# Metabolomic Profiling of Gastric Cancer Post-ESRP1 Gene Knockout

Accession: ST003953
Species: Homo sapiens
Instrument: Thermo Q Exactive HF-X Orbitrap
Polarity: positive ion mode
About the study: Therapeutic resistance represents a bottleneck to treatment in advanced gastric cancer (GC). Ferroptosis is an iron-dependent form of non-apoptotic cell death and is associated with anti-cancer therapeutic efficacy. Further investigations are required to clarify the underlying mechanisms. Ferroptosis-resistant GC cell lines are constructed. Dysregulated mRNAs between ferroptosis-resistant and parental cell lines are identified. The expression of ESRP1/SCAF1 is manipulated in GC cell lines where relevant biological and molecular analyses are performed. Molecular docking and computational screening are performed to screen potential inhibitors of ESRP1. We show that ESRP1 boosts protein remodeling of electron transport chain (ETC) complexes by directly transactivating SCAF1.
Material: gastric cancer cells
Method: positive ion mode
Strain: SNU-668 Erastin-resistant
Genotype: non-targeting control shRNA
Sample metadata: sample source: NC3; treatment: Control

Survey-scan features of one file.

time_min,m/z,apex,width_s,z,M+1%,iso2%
6.85,116.8910,9.5e5,6,-,-,-
6.85,257.8286,8.8e5,9,-,-,-
6.85,610.1828,8.6e5,3,-,-,-
6.86,355.2443,1.9e6,10,-,-,-
6.86,282.1897,1.8e6,4,-,-,-
6.86,197.8731,1.3e6,8,-,-,-
6.86,388.1827,1.0e6,5,-,-,-
6.86,447.3436,1.0e6,6,-,-,-
6.86,324.8350,1.0e6,8,-,-,-
6.86,246.2424,8.1e5,4,-,-,-
6.87,165.9253,1.9e6,12,-,-,-
6.87,297.8160,1.8e6,12,-,-,-
6.87,299.8132,1.8e6,10,-,-,-
6.87,288.7682,1.5e6,11,-,-,-
6.87,389.2501,1.3e6,8,-,-,-
6.87,805.5527,1.1e6,4,-,-,-
6.88,80.9483,1.3e7,16,-,-,-
6.88,426.1383,2.2e6,14,-,-,-
6.88,212.8387,1.5e6,12,-,-,-
6.88,391.2292,1.1e6,8,-,-,-
6.88,373.7454,1.1e6,8,-,-,-
6.88,426.3565,1.0e6,3,-,-,-
6.88,282.8502,1.0e6,7,-,-,-
6.88,907.2585,9.4e5,6,-,-,-
6.88,106.0865,8.5e5,10,-,-,-
6.89,404.2061,1.7e6,6,-,-,-
6.89,208.9180,9.7e5,9,-,-,-
6.89,831.5668,8.6e5,3,-,-,-
6.89,102.1249,2.4e6,2,-,-,-
6.89,282.3649,1.4e6,7,-,-,-
6.90,273.1666,3.1e6,48,-,-,-
6.90,299.1747,1.3e6,35,-,-,-
6.91,266.2432,1.4e6,16,-,-,-
6.91,242.1169,8.7e5,6,-,-,-
6.92,167.1065,5.1e6,4,-,-,-
6.92,318.2995,3.9e6,12,-,-,-
6.92,550.3099,2.9e6,3,-,-,-
6.92,107.0857,2.7e6,4,-,-,-
6.92,102.1241,2.5e6,9,-,-,-
6.92,305.3025,1.9e6,8,-,-,-
6.92,289.2924,1.1e6,7,-,-,-
6.92,91.0546,8.7e6,7,-,-,-
6.92,95.0858,8.5e6,5,1,15,-
6.92,118.0652,8.4e6,5,-,-,-
6.92,523.2908,6.0e6,4,1,31,42
6.92,157.1221,5.5e6,4,-,-,-
6.92,149.0959,4.1e6,4,-,-,-
6.92,83.0495,3.3e6,4,-,-,-
6.92,458.4198,2.9e6,3,-,-,-
6.92,517.3472,2.3e6,3,-,-,-
6.92,357.2992,2.0e6,4,-,-,-
6.92,95.0494,1.6e6,6,-,-,-
6.92,160.0861,1.1e6,7,-,-,-
6.92,303.0530,1.0e6,4,-,-,-
6.93,528.4972,1.4e7,4,1,33,-
6.93,507.3169,9.7e6,4,1,37,31
6.93,97.0651,6.3e6,4,-,-,-
6.93,534.3363,4.5e6,4,-,-,-
6.93,93.0702,4.4e6,5,-,-,-
6.93,551.3181,4.1e6,37,-,-,-
6.93,131.0854,4.1e6,4,-,-,-
6.93,472.4350,3.2e6,4,-,-,-
6.93,112.3377,2.7e6,5,-,-,-
6.93,184.0731,2.4e6,11,-,-,-
6.93,287.2210,2.3e6,4,-,-,-
6.93,455.1645,2.0e6,10,-,-,-
6.93,112.3401,1.9e6,6,-,-,-
6.93,94.0654,1.6e6,5,-,-,-
6.93,316.3203,1.4e6,13,-,-,-
6.93,362.3257,1.2e6,6,-,-,-
6.93,708.6475,1.1e6,9,-,-,-
6.93,384.2066,1.1e6,19,-,-,-
6.93,88.1145,9.1e5,4,-,-,-
6.93,112.5892,7.9e5,2,-,-,-
6.94,528.4616,6.7e6,7,1,40,-
6.94,304.2992,5.8e6,11,-,-,-
6.94,97.1014,2.4e6,3,-,-,-
6.94,275.2769,1.9e6,7,-,-,-
6.94,276.1225,1.5e6,7,-,-,-
6.94,376.2390,1.4e6,17,-,-,-
6.94,227.1637,1.4e6,5,-,-,-
6.95,741.5287,4.9e6,6,-,-,-
6.95,341.2215,4.1e6,47,-,-,-
6.95,433.3851,2.6e6,7,1,30,-
6.95,586.4556,1.9e6,4,-,-,-
6.95,609.3592,1.1e6,3,-,-,-
6.95,410.1647,1.0e6,18,-,-,-
6.96,758.5681,1.4e7,11,1,55,-
6.96,703.5733,1.2e7,9,1,56,-
6.96,725.5551,1.0e7,8,1,53,15
6.96,394.3457,1.0e7,3,1,37,-
6.96,82.0655,9.3e6,13,-,-,-
6.96,302.3048,3.2e6,12,-,-,-
6.96,102.1238,2.5e6,3,-,-,-
6.96,426.3567,1.6e6,12,-,-,-
6.96,865.5267,1.5e6,11,-,-,-
6.96,783.5132,1.3e6,7,-,-,-
6.96,517.3694,1.2e6,16,-,-,-
6.96,358.3672,1.1e6,7,-,-,-
6.96,404.3633,9.5e5,10,-,-,-
6.96,780.5500,1.2e7,11,1,44,-
6.96,425.1350,6.6e6,20,-,-,-
6.96,796.5239,5.4e6,8,-,-,-
6.96,332.3303,3.8e6,11,1,33,-
6.96,588.4304,1.9e6,36,-,-,-
6.96,594.3891,1.7e6,41,-,-,-
6.96,282.1938,1.1e6,2,-,-,-
6.96,496.3382,9.3e5,7,-,-,-
6.96,450.1880,8.5e5,4,-,-,-
6.96,320.1547,7.9e5,9,-,-,-
6.97,502.3147,1.9e6,14,-,-,-
6.97,383.2752,1.0e6,10,-,-,-
6.98,838.5076,2.2e6,6,1,75,-
6.98,742.5317,1.9e6,10,-,-,-
6.98,435.3436,1.4e6,21,-,-,-
6.98,404.2054,1.3e6,10,-,-,-
6.98,88.0970,1.0e6,18,-,-,-
6.98,135.0803,9.8e5,7,-,-,-
6.98,346.3308,9.7e5,13,-,-,-
6.99,797.5266,2.6e6,10,1,66,-
6.99,516.2940,2.4e6,9,-,-,-
6.99,705.5788,1.7e6,6,-,-,-
6.99,114.0663,8.9e5,9,-,-,-
7.00,463.3746,2.1e6,4,-,-,-
7.00,84.0849,1.5e6,1,-,-,-
7.00,855.4849,1.1e6,11,-,-,-
7.00,271.1874,9.3e5,4,-,-,-
7.00,121.1223,1.2e7,8,-,-,-
7.00,239.1613,1.7e6,51,-,-,-
7.00,756.5440,1.2e6,13,-,-,-
7.00,293.2832,1.1e6,8,-,-,-
7.00,151.0725,1.1e6,48,-,-,-
7.00,453.2079,1.0e6,13,-,-,-
7.00,379.2811,8.6e5,12,-,-,-
7.00,810.5332,7.9e5,3,-,-,-
7.01,233.1314,2.6e6,50,-,-,-
7.01,282.2640,1.8e6,6,-,-,-
7.01,551.3542,9.7e5,9,-,-,-
7.01,248.2450,9.7e5,15,-,-,-
7.01,207.0985,7.9e5,10,-,-,-
7.02,732.5524,1.1e7,10,1,45,13
7.02,399.1773,7.8e5,6,-,-,-
7.03,298.2218,2.7e6,7,-,-,-
7.03,581.3976,1.6e6,5,-,-,-
7.03,320.2553,1.6e6,13,-,-,-
7.03,881.5017,8.9e5,13,-,-,-
7.03,409.1825,8.9e5,4,-,-,-
7.03,179.1037,8.7e5,23,-,-,-
7.03,823.5419,1.4e6,8,-,-,-
7.03,480.3100,1.0e6,8,-,-,-
7.03,488.3624,8.0e5,5,-,-,-
7.04,80.0499,1.3e7,10,-,-,-
7.04,770.5083,3.8e6,15,-,-,-
7.04,755.5380,3.7e6,13,-,-,-
7.04,102.1240,2.8e6,7,-,-,-
7.04,627.5309,2.7e6,6,1,60,-
7.04,643.5045,2.4e6,8,-,-,-
7.04,255.2507,1.0e6,15,-,-,-
7.04,813.4954,9.7e5,5,-,-,-
7.04,150.0265,9.3e5,10,-,-,-
7.04,866.5272,9.2e5,7,-,-,-
7.05,84.0778,1.2e6,6,-,-,-
7.05,280.1619,1.2e6,12,-,-,-
7.05,370.2634,1.2e6,6,-,-,-
7.05,449.4064,9.9e5,3,-,-,-
7.05,335.2181,9.3e5,7,-,-,-
7.05,95.0494,8.7e5,24,-,-,-
7.05,707.5397,8.0e5,14,-,-,-
7.05,183.8964,8.0e5,3,-,-,-
7.06,80.9483,1.1e7,10,-,-,-
7.06,103.1250,1.8e6,44,-,-,-
7.06,622.5748,1.4e6,6,-,-,-
7.06,295.1872,1.3e6,32,-,-,-
7.06,429.3178,9.4e5,29,-,-,-
7.06,89.0712,9.4e5,16,-,-,-
7.06,609.3598,8.3e5,7,-,-,-
7.06,123.1169,7.9e5,7,-,-,-
7.07,102.1319,3.1e6,32,-,-,-
7.07,282.1893,1.6e6,4,-,-,-
7.07,644.5076,1.4e6,6,-,-,-
7.07,225.1455,8.9e5,17,-,-,-
7.07,449.2894,8.8e5,7,-,-,-
7.07,754.5343,7.9e6,12,-,-,-
7.07,784.5838,6.5e6,10,1,49,-
7.07,806.5659,4.4e6,15,1,56,-
7.07,102.1084,3.2e6,5,-,-,-
7.07,822.5400,2.2e6,7,-,-,-
7.07,323.2938,2.2e6,10,-,-,-
7.07,771.5113,2.1e6,12,1,33,-
7.07,475.2862,1.6e6,16,-,-,-
7.07,371.3148,1.3e6,10,-,-,-
7.07,342.2251,1.2e6,24,-,-,-
7.08,102.1239,2.5e6,2,-,-,-
7.08,706.5362,1.8e6,12,-,-,-
7.08,812.4923,1.3e6,15,-,-,-
7.08,473.4385,1.2e6,3,-,-,-
7.08,392.2867,1.0e6,7,-,-,-
7.08,379.1904,9.9e5,7,-,-,-
7.08,184.9853,9.8e5,11,-,-,-
7.08,464.3415,9.8e5,16,-,-,-
